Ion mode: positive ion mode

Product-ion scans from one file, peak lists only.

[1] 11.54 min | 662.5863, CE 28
Peak m/z	380.3302	381.3333	382.3456	662.5856
RA	26	7	7	100

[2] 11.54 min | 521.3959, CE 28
Peak m/z	521.3953
RA	100

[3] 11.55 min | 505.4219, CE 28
Peak m/z	56.1588	505.4218
RA	5	100

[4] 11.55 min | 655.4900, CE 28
Peak m/z	654.5377	655.4889
RA	38	100

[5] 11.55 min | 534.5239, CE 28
Peak m/z	534.5237
RA	100

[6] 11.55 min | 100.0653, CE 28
Peak m/z	93.0574
RA	100

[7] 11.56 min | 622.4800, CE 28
Peak m/z	69.1655	622.4783
RA	5	100

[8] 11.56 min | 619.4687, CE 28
Peak m/z	67.0546	69.0701	81.0701	83.0857	93.0699	95.0856	97.1012	109.1013	121.1011	135.1164	339.2892	600.5051	601.5139	619.4623
RA	7	6	10	6	5	9	5	6	6	5	6	7	4	100

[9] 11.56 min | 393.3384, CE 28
Peak m/z	134.0960	322.2518	323.2571	393.3383
RA	40	100	31	34

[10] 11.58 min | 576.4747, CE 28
Peak m/z	576.4737
RA	100

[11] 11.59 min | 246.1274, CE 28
Peak m/z	246.1270
RA	100

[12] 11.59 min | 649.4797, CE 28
Peak m/z	648.4706	649.4794
RA	15	100

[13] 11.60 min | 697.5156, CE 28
Peak m/z	357.2774	697.5151
RA	9	100

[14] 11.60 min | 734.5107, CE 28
Peak m/z	734.5106
RA	100

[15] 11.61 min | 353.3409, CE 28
Peak m/z	321.3141	353.3393
RA	100	100

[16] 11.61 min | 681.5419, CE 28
Peak m/z	323.2549	324.2581	681.5391
RA	35	6	100

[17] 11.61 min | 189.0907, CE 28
Peak m/z	189.0905
RA	100

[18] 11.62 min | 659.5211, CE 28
Peak m/z	95.0857	283.2627	321.2390	359.2932	377.2649	659.5209
RA	3	5	7	6	4	100

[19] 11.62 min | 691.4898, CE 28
Peak m/z	691.4892
RA	100

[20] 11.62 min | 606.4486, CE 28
Peak m/z	606.4476
RA	100

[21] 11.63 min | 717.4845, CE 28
Peak m/z	717.4830
RA	100

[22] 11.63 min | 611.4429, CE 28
Peak m/z	575.5010	611.4410
RA	6	100

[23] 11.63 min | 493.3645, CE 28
Peak m/z	492.3225	493.3248	493.3668
RA	100	28	23

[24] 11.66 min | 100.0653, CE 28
Peak m/z	93.0574	100.0653
RA	100	21

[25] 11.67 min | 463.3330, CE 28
Peak m/z	463.3335
RA	100

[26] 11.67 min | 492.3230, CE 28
Peak m/z	492.3231
RA	100

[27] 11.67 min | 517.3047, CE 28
Peak m/z	136.9398	150.9555	480.2879	498.2992	517.3054
RA	43	58	15	13	100

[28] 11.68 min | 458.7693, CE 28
Peak m/z	122.9243	206.8852	290.8457
RA	100	100	45

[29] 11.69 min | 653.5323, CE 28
Peak m/z	115.0366	353.2648	355.2618	653.5317
RA	5	4	3	100

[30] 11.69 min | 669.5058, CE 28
Peak m/z	339.2678	357.2781	669.5055
RA	17	100	99

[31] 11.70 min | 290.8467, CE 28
Peak m/z	122.9244	206.8853
RA	100	12

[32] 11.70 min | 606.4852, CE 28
Peak m/z	606.4845
RA	100

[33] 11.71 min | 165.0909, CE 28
Peak m/z	137.0958	165.0908
RA	25	100

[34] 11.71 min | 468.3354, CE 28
Peak m/z	467.3844	468.3332	468.3873
RA	32	100	80

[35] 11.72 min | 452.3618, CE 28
Peak m/z	452.3600
RA	100

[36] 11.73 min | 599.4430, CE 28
Peak m/z	599.4409
RA	100

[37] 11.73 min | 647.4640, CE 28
Peak m/z	71.9417	355.2621	373.2717	647.4631
RA	5	8	4	100

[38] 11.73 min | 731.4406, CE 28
Peak m/z	81.2728	731.4393
RA	5	100

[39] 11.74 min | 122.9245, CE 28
Peak m/z	122.0962
RA	100

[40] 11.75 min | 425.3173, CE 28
Peak m/z	122.9244
RA	100

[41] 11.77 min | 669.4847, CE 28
Peak m/z	309.2560	355.2626	373.2738	669.4839
RA	5	12	5	100

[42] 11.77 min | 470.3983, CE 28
Peak m/z	165.0908	470.3981
RA	16	100

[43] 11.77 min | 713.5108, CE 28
Peak m/z	713.5099
RA	100

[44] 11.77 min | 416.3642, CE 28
Peak m/z	150.0674	151.0750	189.0907	191.1061	416.3638
RA	14	53	8	10	100

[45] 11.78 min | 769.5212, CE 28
Peak m/z	768.5149	769.5204
RA	11	100

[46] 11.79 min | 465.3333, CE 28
Peak m/z	465.3297
RA	100

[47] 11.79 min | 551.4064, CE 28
Peak m/z	550.4203	551.4071
RA	37	100

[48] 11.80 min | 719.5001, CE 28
Peak m/z	299.2569	313.2723	719.4997
RA	12	10	100

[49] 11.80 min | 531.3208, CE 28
Peak m/z	136.9400	164.9714	531.3203
RA	10	11	100

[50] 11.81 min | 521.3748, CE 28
Peak m/z	521.3754
RA	100

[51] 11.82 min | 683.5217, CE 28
Peak m/z	683.5222
RA	100

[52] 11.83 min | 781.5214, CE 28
Peak m/z	264.2681	781.5203
RA	20	100

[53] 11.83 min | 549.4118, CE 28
Peak m/z	383.3131	549.4114
RA	11	100

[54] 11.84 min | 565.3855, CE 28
Peak m/z	565.3843
RA	100

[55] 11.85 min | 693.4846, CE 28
Peak m/z	693.4811
RA	100

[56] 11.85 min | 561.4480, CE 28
Peak m/z	62.3840	561.4470
RA	5	100

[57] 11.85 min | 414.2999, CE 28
Peak m/z	76.0395	414.2995
RA	29	100

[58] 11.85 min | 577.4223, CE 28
Peak m/z	264.2684	577.4189
RA	20	100

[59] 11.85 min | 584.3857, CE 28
Peak m/z	64.9289	64.9327	65.0442	65.0548	584.3851
RA	2	5	2	2	100

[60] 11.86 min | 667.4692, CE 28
Peak m/z	666.6082	667.4683
RA	19	100
